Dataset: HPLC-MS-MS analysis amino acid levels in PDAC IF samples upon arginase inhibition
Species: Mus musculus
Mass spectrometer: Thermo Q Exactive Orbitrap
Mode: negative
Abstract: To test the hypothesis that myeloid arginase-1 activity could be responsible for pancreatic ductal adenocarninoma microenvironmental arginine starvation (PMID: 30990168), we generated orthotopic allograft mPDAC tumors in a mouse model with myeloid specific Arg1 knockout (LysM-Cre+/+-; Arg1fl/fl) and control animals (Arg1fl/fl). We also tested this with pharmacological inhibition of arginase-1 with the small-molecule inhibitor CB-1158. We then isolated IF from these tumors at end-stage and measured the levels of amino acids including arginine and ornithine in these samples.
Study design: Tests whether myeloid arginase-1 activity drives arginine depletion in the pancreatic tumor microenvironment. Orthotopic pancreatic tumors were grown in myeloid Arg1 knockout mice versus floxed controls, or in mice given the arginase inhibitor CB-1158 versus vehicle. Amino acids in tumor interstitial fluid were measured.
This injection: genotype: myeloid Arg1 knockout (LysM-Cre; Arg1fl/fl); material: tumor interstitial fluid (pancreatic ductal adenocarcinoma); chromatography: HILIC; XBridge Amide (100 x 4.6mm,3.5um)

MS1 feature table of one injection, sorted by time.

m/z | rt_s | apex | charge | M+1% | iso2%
315.2096 | 221 | 3.8e5 | - | - | -
449.3499 | 221 | 3.3e5 | - | - | -
329.2702 | 221 | 2.5e5 | - | - | -
255.2073 | 221 | 2.2e5 | - | - | -
92.9280 | 221 | 2.1e5 | - | - | -
385.0464 | 221 | 2.0e5 | - | - | -
193.0873 | 221 | 1.4e5 | - | - | -
383.2366 | 223 | 5.7e5 | - | - | -
275.2016 | 223 | 4.1e5 | - | - | -
239.1291 | 223 | 2.9e5 | - | - | -
239.2014 | 223 | 2.7e5 | - | - | -
117.0751 | 223 | 1.4e5 | - | - | -
379.2054 | 224 | 9.3e5 | - | - | -
325.2747 | 224 | 4.8e5 | - | - | -
407.0072 | 224 | 4.0e5 | - | - | -
327.2908 | 224 | 3.7e5 | - | - | -
247.1700 | 224 | 3.5e5 | - | - | -
379.2526 | 224 | 3.3e5 | - | - | -
307.2051 | 224 | 2.2e5 | - | - | -
381.2024 | 224 | 2.0e5 | - | - | -
135.8949 | 224 | 2.0e5 | - | - | -
195.1029 | 224 | 1.8e5 | - | - | -
357.2203 | 224 | 1.8e5 | - | - | -
377.2467 | 224 | 1.8e5 | - | - | -
151.1129 | 224 | 1.4e5 | - | - | -
133.0063 | 224 | 1.0e5 | - | - | -
162.0562 | 224 | 1.0e5 | - | - | -
116.9725 | 226 | 6.1e5 | - | - | -
138.0198 | 226 | 4.5e5 | - | - | -
136.8918 | 226 | 4.4e5 | - | - | -
213.1862 | 226 | 4.2e5 | - | - | -
239.0924 | 226 | 3.1e5 | - | - | -
91.0303 | 226 | 2.6e5 | - | - | -
242.2212 | 226 | 2.6e5 | - | - | -
417.2052 | 226 | 2.1e5 | - | - | -
344.1547 | 226 | 2.0e5 | - | - | -
431.0510 | 226 | 1.9e5 | - | - | -
345.2113 | 226 | 1.8e5 | - | - | -
417.2763 | 226 | 1.6e5 | - | - | -
461.1817 | 226 | 1.4e5 | - | - | -
417.4233 | 226 | 1.4e5 | - | - | -
136.0405 | 226 | 1.3e5 | - | - | -
177.0560 | 226 | 1.2e5 | - | - | -
155.0714 | 226 | 1.2e5 | - | - | -
363.2538 | 227 | 2.4e5 | - | - | -
165.0559 | 227 | 2.3e5 | - | - | -
255.3792 | 227 | 2.2e5 | - | - | -
430.0145 | 227 | 1.5e5 | - | - | -
400.0034 | 228 | 4.2e5 | - | - | -
331.2049 | 228 | 3.2e5 | 1 | 26 | 33
307.2278 | 228 | 2.0e5 | - | - | -
285.2443 | 228 | 1.5e5 | - | - | -
128.0530 | 228 | 1.1e5 | - | - | -
421.2724 | 228 | 1.1e5 | - | - | -
206.1631 | 228 | 9.6e4 | - | - | -
253.1809 | 228 | 9.1e4 | - | - | -
151.0402 | 230 | 7.9e5 | 1 | 7 | -
339.1453 | 230 | 4.0e5 | 1 | 17 | -
405.2289 | 230 | 2.5e5 | - | - | -
211.1704 | 230 | 1.4e5 | - | - | -
177.1650 | 230 | 1.4e5 | - | - | -
449.3636 | 230 | 1.2e5 | - | - | -
283.2287 | 230 | 1.1e5 | - | - | -
421.3329 | 230 | 9.0e4 | - | - | -
146.0249 | 230 | 7.5e4 | - | - | -
136.0167 | 230 | 7.3e4 | - | - | -
321.1561 | 230 | 6.7e4 | - | - | -
221.0669 | 230 | 5.0e4 | - | - | -
305.1607 | 232 | 8.2e5 | 1 | 16 | -
188.0024 | 232 | 5.4e5 | - | - | -
221.1548 | 232 | 5.2e5 | 1 | 18 | -
245.1398 | 232 | 1.6e5 | - | - | -
158.9120 | 232 | 1.6e5 | - | - | -
473.3636 | 232 | 1.5e5 | - | - | -
167.8777 | 232 | 1.0e5 | - | - | -
219.1062 | 232 | 6.6e4 | - | - | -
373.2961 | 233 | 1.6e5 | - | - | -
249.1495 | 233 | 1.1e5 | - | - | -
431.3381 | 233 | 5.0e4 | - | - | -
257.2126 | 235 | 2.0e5 | - | - | -
185.1549 | 235 | 1.6e5 | - | - | -
305.1892 | 235 | 1.0e5 | - | - | -
249.0327 | 235 | 9.1e4 | - | - | -
376.9966 | 236 | 4.2e5 | - | - | -
281.2125 | 236 | 2.4e5 | - | - | -
68.9958 | 236 | 1.7e5 | - | - | -
255.1976 | 236 | 1.4e5 | - | - | -
378.9943 | 236 | 1.2e5 | - | - | -
169.8777 | 236 | 9.3e4 | - | - | -
331.0829 | 236 | 7.0e4 | - | - | -
477.1768 | 236 | 5.4e4 | - | - | -
149.9691 | 236 | 5.1e4 | - | - | -
315.2294 | 236 | 4.5e4 | - | - | -
219.1389 | 236 | 4.2e4 | - | - | -
359.2234 | 238 | 6.1e5 | 1 | 24 | -
118.9042 | 238 | 4.8e5 | - | - | -
303.1733 | 238 | 2.2e5 | - | - | -
417.1562 | 238 | 1.6e5 | - | - | -
164.8911 | 238 | 1.3e5 | - | - | -
291.1454 | 238 | 1.1e5 | - | - | -
